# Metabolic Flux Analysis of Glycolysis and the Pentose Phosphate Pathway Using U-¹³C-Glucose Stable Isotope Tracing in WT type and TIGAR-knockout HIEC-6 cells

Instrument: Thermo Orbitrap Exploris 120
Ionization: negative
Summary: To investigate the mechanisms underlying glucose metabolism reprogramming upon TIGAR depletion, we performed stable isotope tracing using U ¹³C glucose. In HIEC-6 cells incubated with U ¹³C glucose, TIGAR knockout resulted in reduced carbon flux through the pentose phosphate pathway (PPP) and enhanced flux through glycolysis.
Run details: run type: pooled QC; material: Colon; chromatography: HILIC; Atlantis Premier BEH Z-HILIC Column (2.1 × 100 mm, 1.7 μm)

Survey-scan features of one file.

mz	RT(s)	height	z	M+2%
138.9707	356	3.4e5	-	-
176.9359	356	9.1e5	-	-
178.8843	356	1.6e6	-	-
195.9058	356	1.6e6	-	-
134.8949	356	1.5e6	-	-
138.9707	357	8.7e5	-	-
94.9808	357	3.5e5	-	-
141.0170	357	1.1e6	-	-
295.8312	358	9.3e5	-	-
176.8953	358	5.2e5	-	-
292.8367	358	3.8e5	-	-
191.9839	358	3.3e5	-	-
287.9854	358	2.5e5	-	-
99.9256	358	1.8e5	-	-
276.8205	358	3.2e5	-	-
199.8510	358	3.8e5	-	-
388.9583	359	9.1e5	1	5
250.9055	359	2.2e5	-	-
289.0331	359	1.1e6	1	-
168.9909	359	5.2e5	-	-
269.9159	359	4.7e5	1	-
89.0244	359	3.8e5	1	-
266.9215	359	2.4e5	-	-
365.1201	359	1.8e5	-	-
133.0143	359	2.8e5	-	-
219.5625	359	2.8e5	2	-
282.9578	359	1.8e5	-	-
440.1325	359	1.1e6	1	-
189.0517	360	1.7e6	1	-
214.8593	360	1.1e6	-	-
158.9391	360	4.9e5	-	-
288.9770	360	2.9e5	-	-
540.0578	360	2.9e5	1	-
135.8948	360	2.7e5	-	-
274.8800	360	2.7e5	-	-
98.9490	360	2.4e5	-	-
74.0247	360	2.3e5	-	-
145.0619	360	1.8e5	-	-
351.1045	360	4.9e5	1	-
402.9949	360	3.1e5	-	-
453.0755	360	1.8e5	-	-
178.8843	360	8.3e5	-	-
203.0674	360	8.2e5	1	-
350.8605	360	3.8e5	1	-
302.9926	360	2.7e5	-	-
168.0430	360	1.8e5	-	-
117.9287	360	8.5e5	-	-
270.8888	360	2.3e5	-	-
273.8831	361	8.5e5	1	7
314.9302	361	2.2e5	-	-
118.9269	361	2.9e5	-	-
99.9257	361	2.5e5	-	-
319.0436	362	6.0e5	1	-
177.9031	362	3.4e5	-	-
274.9613	362	3.2e5	-	-
304.9791	362	2.6e5	-	-
141.0169	362	1.1e6	-	-
132.0302	362	1.1e6	-	-
175.0360	362	3.4e5	-	-
174.9469	362	2.8e5	-	-
191.0198	363	2.3e5	1	-
280.0357	363	2.0e5	-	-
133.0143	363	8.2e5	-	-
178.9727	363	2.2e5	-	-
115.0037	363	3.6e5	-	-
141.0169	364	9.9e5	1	-
536.0689	364	9.7e5	1	4
242.0799	364	4.8e5	-	-
134.0472	364	2.4e5	-	-
195.0510	364	2.4e5	-	-
191.9839	364	3.4e5	-	-
168.9893	365	6.6e5	-	-
236.9713	365	8.0e5	-	-
192.9114	365	1.2e6	-	-
133.0143	365	8.8e5	1	-
196.9025	365	5.1e5	1	-
236.9528	366	8.8e5	-	-
158.9391	366	5.8e5	-	-
196.9044	366	3.2e5	-	-
99.9257	366	3.0e5	-	-
176.8953	366	9.8e5	-	-
177.9031	366	3.6e5	-	-
284.9196	366	2.1e5	-	-
259.0224	366	1.7e6	1	2
114.9341	366	5.2e5	-	-
319.0436	366	4.6e5	1	-
89.0244	366	3.3e5	-	-
328.9176	366	1.8e5	-	-
271.9999	367	1.9e5	-	-
358.9477	367	1.6e6	1	-
178.8842	367	7.4e5	-	-
114.9341	367	3.7e5	-	-
418.9688	367	3.1e5	-	-
197.8950	367	8.5e5	-	-
199.8510	367	5.4e5	-	-
256.8616	367	4.2e5	-	-
356.9898	367	3.9e5	-	-
371.9252	367	3.6e5	-	-
268.9160	367	3.0e5	-	-
352.8495	367	2.4e5	1	-
198.8932	367	2.3e5	-	-
316.8900	367	2.0e5	1	-
174.9374	368	1.3e6	-	-
136.8917	368	1.2e6	-	-
117.9287	368	9.9e5	-	-
97.9594	368	5.6e5	-	-
197.8855	368	1.7e6	1	-
261.8348	368	1.6e6	1	-
257.8450	368	1.2e6	-	-
180.8827	368	9.4e5	1	-
158.9391	368	7.0e5	-	-
611.0640	368	6.8e5	1	-
198.8811	368	6.6e5	-	-
276.8422	368	5.4e5	-	-
135.8948	368	4.6e5	-	-
99.9257	368	4.3e5	-	-
181.8784	368	4.2e5	-	-
177.8881	368	4.2e5	-	-
181.8810	368	2.6e5	-	-
79.9573	368	2.5e5	-	-
348.8146	368	2.5e5	1	58
180.8421	368	2.1e5	-	-
236.8837	368	2.1e5	-	-
168.9893	369	7.2e5	-	-
336.8589	369	4.5e5	-	-
176.9169	369	4.1e5	-	-
377.9936	369	3.6e5	-	-
349.8123	369	3.3e5	-	-
456.8082	369	3.1e5	-	-
195.9269	369	2.8e5	-	-
213.8988	369	2.7e5	-	-
641.0907	369	2.3e5	-	-
731.0133	369	2.0e5	-	-
218.9052	369	1.9e5	-	-
199.8510	369	4.8e5	-	-
198.8838	369	3.4e5	-	-
178.8442	369	2.3e5	-	-
156.9269	369	2.3e5	-	-
136.8917	369	1.2e6	-	-
141.0170	369	8.6e5	-	-
316.7791	369	5.2e5	1	-
256.8616	369	4.0e5	-	-
118.9269	369	3.3e5	-	-
278.8096	369	3.1e5	-	-
252.9148	369	2.7e5	-	-
98.9490	369	2.7e5	-	-
374.7975	369	2.1e5	1	-
214.8593	370	1.5e6	-	-
588.0750	370	1.2e6	1	4
178.8843	370	8.4e5	-	-
218.8519	370	7.9e5	1	-
276.8205	370	6.4e5	1	-
292.8367	370	6.2e5	1	-
194.9007	370	3.6e5	-	-
275.8721	370	2.9e5	-	-
372.8085	370	2.2e5	1	-
215.8595	370	1.8e5	-	-
316.8901	370	2.3e5	1	-
192.9114	370	1.4e6	-	-
177.9031	370	4.2e5	-	-
146.0459	370	2.1e5	-	-
117.9287	371	1.3e6	-	-
314.9302	371	2.2e5	-	-
196.9100	371	4.1e5	-	-
196.9043	371	3.6e5	1	-
282.9577	371	1.8e5	-	-
114.9341	372	5.6e5	-	-
213.9083	372	2.6e5	-	-
141.0169	372	1.1e6	-	-
196.9027	372	5.7e5	-	-
154.9474	372	1.8e5	-	-
192.9114	373	1.4e6	-	-
176.8953	373	1.1e6	-	-
236.9528	373	9.2e5	1	4
98.9490	373	2.5e5	-	-
270.8888	373	2.2e5	-	-
177.9031	373	4.2e5	-	-
350.8605	373	3.9e5	-	-
259.0225	373	3.4e5	-	-
96.9696	374	1.5e6	-	-
273.8831	374	8.8e5	1	-
481.0004	374	5.4e5	-	-
135.8948	374	3.4e5	-	-
274.8800	374	2.8e5	-	-
482.9953	374	2.8e5	-	-
485.1989	374	5.4e5	1	-
176.8953	375	9.4e5	-	-
136.8917	375	8.1e5	-	-
178.8842	375	5.9e5	-	-
194.9010	375	5.1e5	-	-
275.0885	375	4.9e5	1	-
134.0472	375	8.7e5	-	-
199.8510	375	5.3e5	-	-
96.9601	376	8.9e5	-	-
296.8202	376	6.1e5	1	-
682.8651	376	5.4e5	1	-
659.8854	376	4.4e5	-	-
556.9293	376	1.9e5	-	-
583.8901	376	3.1e5	-	-
111.0088	376	1.9e5	-	-
256.8617	376	6.5e5	-	-
198.8932	376	4.0e5	-	-
826.8960	376	3.0e5	2	-
236.9027	376	2.3e5	-	-
426.8536	376	1.9e5	-	-
174.9374	376	1.8e5	-	-
197.8950	376	1.6e6	1	-
134.0473	376	1.3e6	1	-
280.4505	376	8.0e5	1	7
158.9391	376	5.8e5	-	-
562.4073	376	5.5e5	-	-
191.0197	376	5.4e5	1	-
275.8722	376	4.5e5	-	-
625.9491	376	4.4e5	-	-
191.9839	376	3.9e5	-	-
809.9264	376	3.2e5	2	-
644.9091	376	3.1e5	-	-
516.9731	376	2.7e5	-	-
334.8391	376	2.7e5	1	-
284.9110	376	1.8e5	-	-
280.9493	377	1.6e6	2	-
534.4475	377	8.8e5	2	-
621.9294	377	7.7e5	-	-
194.9006	377	7.0e5	-	-
481.9419	377	6.6e5	-	-
565.9553	377	5.9e5	-	-
133.0143	377	5.5e5	-	-
263.4753	377	5.4e5	2	-
815.9052	377	4.9e5	2	-
563.4059	377	3.8e5	1	-
605.9137	377	3.7e5	1	-
543.9448	377	3.0e5	-	-
573.3981	377	2.9e5	2	-
368.9993	377	2.8e5	-	-
798.9324	377	2.7e5	1	-
1012.9837	377	2.3e5	1	-
622.8859	377	2.2e5	-	-
265.1480	377	2.1e5	-	-
565.9003	377	1.9e5	-	-
817.9091	377	1.8e5	-	-
178.8843	377	1.6e6	-	-
482.9395	377	1.0e6	-	-
587.9791	377	1.0e6	1	15
338.9887	377	8.7e5	1	-
168.9893	377	8.3e5	-	-
660.8832	377	7.0e5	-	-
141.0169	377	6.8e5	-	-
427.8515	377	6.3e5	-	-
622.9271	377	5.9e5	1	13
545.4393	377	5.7e5	2	-
533.9484	377	5.5e5	-	-
603.9564	377	4.3e5	1	-
544.9400	377	3.5e5	-	-
483.9362	377	3.0e5	-	-
392.9033	377	2.6e5	-	-
643.9112	377	2.5e5	-	-
524.9619	377	2.5e5	-	-
500.9500	377	1.9e5	1	-
101.0608	377	1.9e5	-	-
547.9449	377	1.8e5	-	-
134.0472	377	1.5e6	1	-
1034.9641	377	1.9e5	-	-
89.0244	378	3.7e5	-	-
528.9746	378	3.1e5	1	-
556.4299	378	3.0e5	-	-
179.8845	378	2.0e5	-	-
201.0255	378	3.1e5	-	-
647.9303	378	2.4e5	-	-
481.9977	378	3.2e5	-	-
143.9156	378	2.0e5	-	-
525.0059	378	1.9e5	-	-
115.0037	379	3.1e5	-	-
360.0484	379	1.8e5	-	-
437.9916	379	1.2e6	1	7
549.9525	379	5.5e5	1	-
447.0627	379	3.5e5	1	-
229.0466	379	1.4e6	1	-
346.9824	379	6.8e5	1	-
247.0572	379	6.4e5	1	-
357.9806	379	1.8e5	-	-
134.0473	379	9.3e5	-	-
352.8495	379	2.4e5	1	-
133.0143	380	5.5e5	-	-
303.0834	380	3.4e5	-	-
99.9257	380	3.2e5	-	-
317.0991	380	2.0e5	-	-
386.0334	380	1.1e6	1	9
584.8880	380	7.9e5	-	-
316.7791	380	2.4e5	-	-
666.8912	380	2.2e5	1	-
192.9114	381	9.6e5	-	-
275.0174	381	3.7e5	-	-
417.0243	381	2.1e5	-	-
681.8673	381	2.5e5	-	-
276.8205	381	2.1e5	-	-
704.8474	381	2.0e5	-	-
243.0623	381	1.7e5	-	-
168.9894	381	7.9e5	-	-
194.9010	381	3.0e5	-	-
346.0558	381	2.7e5	-	-
304.9791	382	3.7e5	-	-
218.9422	382	3.3e5	-	-
99.9257	382	3.4e5	-	-
292.8367	382	2.5e5	-	-
176.8953	382	8.3e5	-	-
194.9008	382	2.2e5	-	-
284.9196	382	1.9e5	-	-
388.9930	382	6.0e5	1	-
360.9981	382	2.1e5	-	-
289.0678	382	2.1e5	-	-
271.0572	383	7.3e5	-	-
402.0109	383	2.1e5	-	-
261.0728	383	6.8e5	-	-
275.0885	383	4.3e5	1	-
403.0084	383	2.1e5	-	-
168.9893	383	7.3e5	-	-
350.8605	383	3.3e5	1	-
375.0137	383	2.2e5	-	-
398.0251	384	1.9e5	-	-
409.9810	384	1.8e5	-	-
376.0432	384	5.2e5	1	-
273.8831	384	7.6e5	-	-
158.9391	384	4.2e5	-	-
194.9102	384	3.1e5	-	-
168.9894	385	7.5e5	-	-
604.0700	385	5.8e5	1	5
270.8888	385	2.3e5	-	-
133.0143	385	4.0e5	1	-
314.9302	385	2.2e5	-	-
88.9880	385	1.8e5	-	-
78.9590	386	8.7e5	-	-
199.8510	386	2.7e5	-	-
764.0504	386	1.8e5	1	-
742.0684	387	6.7e5	1	10
620.0202	387	2.5e5	1	-
158.9391	387	4.4e5	-	-
274.8801	387	2.6e5	-	-
99.9257	387	2.8e5	-	-
78.9590	388	7.3e5	-	-
118.9269	388	3.4e5	-	-
282.9577	388	1.9e5	-	-
192.9114	389	1.4e6	-	-
117.9287	389	1.3e6	-	-
114.9341	389	6.1e5	-	-
141.0169	389	1.3e6	-	-
158.9391	389	4.0e5	-	-
213.9083	389	1.8e5	-	-
196.9043	390	4.0e5	-	-
134.0472	390	3.3e5	-	-
191.9839	390	3.0e5	-	-
176.8953	390	1.1e6	-	-
194.9117	390	1.9e5	-	-
99.9257	390	2.9e5	-	-
194.9011	390	2.0e5	-	-
196.9027	391	5.9e5	-	-
114.9341	391	5.8e5	-	-
194.9097	391	4.0e5	1	-
134.0472	391	3.1e5	-	-
135.8948	392	3.2e5	-	-
96.9696	393	7.5e5	-	-
99.9257	393	3.0e5	-	-
168.9894	394	7.6e5	-	-
134.0472	394	2.8e5	-	-
175.0248	394	8.6e5	1	-
157.0142	394	6.7e5	1	-
158.9391	394	5.4e5	-	-
316.8901	395	2.9e5	1	-
711.0287	395	2.0e5	1	-
689.0464	395	8.8e5	1	51
78.9590	395	1.1e6	-	-
168.9894	395	7.7e5	-	-
96.9696	395	6.2e5	-	-
191.0197	395	5.8e5	-	-
73.0295	395	3.7e5	-	-
74.1187	396	3.2e5	-	-
678.5550	396	2.3e5	2	-
597.4939	396	1.9e5	-	-
667.5644	396	4.0e5	-	-
117.0194	396	3.7e5	-	-
603.4720	396	2.6e5	2	-
554.1233	396	6.2e5	-	-
598.9022	396	3.4e5	-	-
89.0244	396	3.2e5	-	-
610.1130	396	2.7e5	-	-
679.5533	396	2.5e5	1	-
274.8723	397	6.7e5	-	-
538.0217	397	2.5e5	-	-
656.1119	397	2.2e5	-	-
256.8617	397	1.9e5	-	-
334.0261	397	1.2e6	2	-
191.0197	397	8.9e5	1	7
128.0353	397	7.2e5	-	-
201.0710	397	3.2e5	-	-
101.0608	397	2.2e5	-	-
361.9962	397	9.5e5	1	45
649.1018	397	3.8e5	-	-
273.0921	397	2.8e5	-	-
306.5682	397	2.6e5	-	-
306.0765	397	1.5e6	1	5
539.8788	397	1.3e6	-	-
